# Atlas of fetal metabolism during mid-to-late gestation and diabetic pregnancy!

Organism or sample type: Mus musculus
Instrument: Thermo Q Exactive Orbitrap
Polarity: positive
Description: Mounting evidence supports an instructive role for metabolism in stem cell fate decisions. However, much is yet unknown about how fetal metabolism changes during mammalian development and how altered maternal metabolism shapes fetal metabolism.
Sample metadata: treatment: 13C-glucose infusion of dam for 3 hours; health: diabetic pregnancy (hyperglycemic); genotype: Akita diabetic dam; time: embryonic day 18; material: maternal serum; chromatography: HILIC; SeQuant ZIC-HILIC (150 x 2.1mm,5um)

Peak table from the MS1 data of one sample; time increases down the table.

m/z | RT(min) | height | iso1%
167.154 | 0.18 | 2.5e4 | -
171.090 | 0.29 | 5.8e3 | -
526.429 | 0.29 | 5.2e3 | -
226.097 | 0.29 | 4.3e3 | -
229.199 | 0.35 | 4.3e3 | -
215.138 | 0.41 | 4.7e3 | -
212.071 | 0.46 | 1.7e4 | -
190.097 | 0.52 | 6.3e3 | -
405.221 | 0.52 | 4.8e3 | -
119.085 | 0.52 | 4.0e3 | -
212.176 | 0.58 | 5.7e4 | -
262.123 | 0.58 | 5.7e3 | -
179.106 | 0.58 | 4.8e3 | -
319.165 | 0.58 | 4.4e3 | -
138.091 | 0.58 | 4.0e3 | -
478.027 | 0.63 | 4.9e3 | -
209.128 | 0.63 | 4.9e3 | -
278.083 | 0.63 | 4.9e3 | -
422.182 | 0.63 | 4.3e3 | -
212.121 | 0.69 | 8.8e3 | -
275.090 | 0.69 | 5.4e3 | -
423.247 | 0.69 | 4.9e3 | -
157.169 | 0.75 | 5.1e4 | -
110.071 | 0.75 | 5.7e3 | -
139.075 | 0.75 | 5.3e3 | -
204.159 | 0.75 | 4.9e3 | -
318.938 | 0.75 | 4.5e3 | -
242.174 | 0.75 | 4.2e3 | -
338.883 | 0.75 | 4.1e3 | -
212.090 | 0.81 | 1.1e5 | -
359.121 | 0.81 | 6.2e3 | -
190.143 | 0.86 | 4.8e3 | -
212.014 | 0.92 | 4.2e4 | -
210.072 | 0.92 | 5.5e3 | -
158.173 | 0.92 | 5.5e3 | -
238.154 | 0.92 | 5.2e3 | -
236.080 | 0.92 | 5.1e3 | -
265.165 | 0.92 | 4.8e3 | -
426.163 | 0.92 | 4.8e3 | -
184.965 | 0.92 | 4.7e3 | -
76.040 | 0.92 | 4.6e3 | -
141.127 | 0.92 | 4.5e3 | -
159.065 | 0.92 | 4.3e3 | -
212.061 | 0.98 | 5.9e4 | 8
399.211 | 0.98 | 5.6e3 | -
257.061 | 0.98 | 5.4e3 | -
405.221 | 0.98 | 4.8e3 | -
299.257 | 0.98 | 4.8e3 | -
205.143 | 0.98 | 4.4e3 | -
239.128 | 0.98 | 4.4e3 | -
243.137 | 1.03 | 5.9e3 | -
207.133 | 1.03 | 5.2e3 | -
212.105 | 1.08 | 4.4e4 | -
212.054 | 1.08 | 1.7e4 | -
104.073 | 1.08 | 8.9e3 | -
129.091 | 1.08 | 5.9e3 | -
211.066 | 1.08 | 5.1e3 | -
212.108 | 1.14 | 1.7e4 | -
335.156 | 1.14 | 5.7e3 | -
382.039 | 1.14 | 4.9e3 | -
143.070 | 1.14 | 4.3e3 | -
212.011 | 1.20 | 4.8e4 | -
125.096 | 1.20 | 4.5e3 | -
526.429 | 1.20 | 4.5e3 | -
202.068 | 1.26 | 1.7e4 | -
422.591 | 1.41 | 3.3e5 | 93
387.989 | 1.41 | 2.2e5 | -
405.774 | 1.46 | 4.0e5 | -
463.781 | 1.46 | 3.3e5 | -
491.794 | 1.46 | 3.2e5 | -
126.079 | 1.46 | 2.9e5 | -
412.304 | 1.46 | 1.8e5 | -
724.963 | 1.51 | 4.0e5 | -
804.550 | 1.51 | 3.9e5 | -
350.570 | 1.51 | 3.9e5 | -
84.396 | 1.51 | 3.9e5 | -
85.507 | 1.51 | 3.4e5 | -
427.598 | 1.51 | 2.9e5 | -
520.419 | 1.51 | 2.5e5 | -
87.063 | 1.51 | 2.5e5 | -
482.404 | 1.55 | 3.8e5 | -
90.066 | 1.55 | 3.5e5 | -
226.216 | 1.55 | 3.4e5 | -
792.550 | 1.55 | 3.2e5 | -
820.582 | 1.55 | 2.8e5 | -
408.367 | 1.55 | 2.3e5 | -
299.257 | 1.60 | 3.5e5 | -
87.399 | 1.60 | 2.8e5 | -
152.107 | 1.60 | 2.5e5 | -
118.065 | 1.64 | 3.8e5 | -
385.163 | 1.64 | 3.7e5 | -
430.202 | 1.64 | 3.6e5 | -
561.880 | 1.64 | 3.6e5 | -
322.192 | 1.64 | 3.5e5 | -
261.220 | 1.64 | 3.3e5 | -
488.357 | 1.64 | 3.3e5 | -
210.185 | 1.64 | 3.2e5 | -
526.430 | 1.64 | 2.9e5 | -
70.820 | 1.64 | 2.8e5 | -
196.169 | 1.69 | 3.9e5 | -
107.086 | 1.69 | 3.8e5 | -
256.154 | 1.69 | 3.8e5 | -
426.356 | 1.69 | 3.7e5 | -
703.573 | 1.69 | 3.3e5 | -
141.136 | 1.69 | 3.1e5 | -
191.164 | 1.69 | 3.0e5 | -
308.294 | 1.69 | 2.9e5 | -
404.417 | 1.69 | 2.9e5 | -
149.132 | 1.69 | 2.7e5 | -
128.107 | 1.69 | 2.7e5 | -
432.237 | 1.69 | 2.6e5 | -
403.989 | 1.73 | 3.9e5 | -
71.085 | 1.73 | 3.8e5 | -
111.080 | 1.73 | 3.3e5 | -
81.069 | 1.73 | 3.1e5 | -
256.306 | 1.73 | 2.3e5 | -
195.137 | 1.73 | 2.1e5 | -
518.322 | 1.78 | 3.8e5 | -
424.341 | 1.78 | 3.4e5 | -
309.225 | 1.78 | 3.3e5 | -
123.080 | 1.78 | 3.2e5 | -
325.320 | 1.78 | 3.1e5 | -
115.075 | 1.83 | 4.0e5 | -
226.179 | 1.83 | 3.9e5 | -
272.258 | 1.83 | 3.8e5 | -
324.201 | 1.83 | 3.5e5 | -
181.122 | 1.83 | 2.5e5 | -
258.270 | 1.87 | 3.6e5 | -
117.091 | 1.92 | 3.7e5 | -
274.164 | 1.92 | 3.6e5 | -
433.148 | 1.92 | 3.1e5 | -
89.060 | 1.92 | 2.6e5 | -
204.122 | 1.92 | 2.3e5 | -
186.112 | 1.96 | 3.9e5 | -
216.159 | 1.96 | 3.7e5 | -
218.138 | 1.96 | 3.6e5 | -
244.154 | 1.96 | 2.8e5 | -
226.143 | 1.96 | 2.5e5 | -
192.181 | 2.01 | 3.9e5 | -
233.128 | 2.01 | 3.3e5 | -
139.111 | 2.01 | 2.8e5 | -
203.166 | 2.01 | 2.7e5 | -
72.044 | 2.01 | 2.6e5 | -
236.166 | 2.01 | 1.9e5 | -
313.320 | 2.06 | 3.1e5 | -
201.085 | 2.06 | 2.6e5 | -
124.087 | 2.06 | 2.1e5 | -
162.054 | 2.06 | 1.4e5 | -
301.320 | 2.06 | 1.3e5 | -
393.346 | 2.11 | 2.3e5 | -
165.048 | 2.11 | 2.2e5 | -
383.326 | 2.11 | 1.5e5 | -
230.139 | 2.11 | 1.5e5 | -
137.081 | 2.11 | 1.3e5 | -
280.215 | 2.16 | 3.3e5 | -
342.310 | 2.16 | 3.2e5 | -
193.134 | 2.16 | 1.3e5 | -
280.141 | 2.20 | 2.6e5 | -
183.112 | 2.20 | 2.1e5 | -
171.120 | 2.20 | 2.1e5 | -
197.093 | 2.20 | 1.9e5 | -
162.112 | 2.20 | 1.9e5 | -
131.118 | 2.20 | 1.6e5 | -
475.352 | 2.20 | 1.2e5 | -
297.191 | 2.20 | 9.2e4 | -
192.068 | 2.25 | 3.6e5 | -
156.102 | 2.25 | 2.7e5 | -
461.336 | 2.25 | 2.3e5 | -
192.139 | 2.25 | 1.8e5 | -
143.081 | 2.25 | 1.7e5 | -
202.107 | 2.25 | 1.5e5 | -
439.352 | 2.25 | 1.2e5 | -
590.359 | 2.30 | 3.5e5 | -
100.076 | 2.30 | 3.4e5 | -
872.767 | 2.30 | 1.7e5 | 72
144.102 | 2.30 | 1.3e5 | -
105.034 | 2.30 | 1.2e5 | -
127.086 | 2.30 | 1.1e5 | -
200.128 | 2.30 | 7.3e4 | -
201.112 | 2.30 | 5.9e4 | -
190.049 | 2.35 | 3.9e5 | -
218.174 | 2.35 | 1.6e5 | -
189.131 | 2.35 | 1.5e5 | -
203.127 | 2.35 | 1.1e5 | -
286.175 | 2.40 | 1.9e5 | -
86.060 | 2.40 | 1.7e5 | -
876.795 | 2.40 | 1.1e5 | -
332.330 | 2.40 | 1.1e5 | -
211.107 | 2.40 | 9.6e4 | -
169.097 | 2.40 | 8.7e4 | -
875.786 | 2.45 | 1.3e5 | -
89.071 | 2.45 | 6.9e4 | -
127.050 | 2.45 | 6.6e4 | -
159.112 | 2.51 | 1.8e5 | -
611.533 | 2.51 | 5.7e4 | -
150.058 | 2.56 | 3.2e5 | -
282.241 | 2.56 | 1.8e5 | -
215.102 | 2.56 | 1.6e5 | -
123.091 | 2.56 | 8.9e4 | -
123.060 | 2.56 | 8.3e4 | -
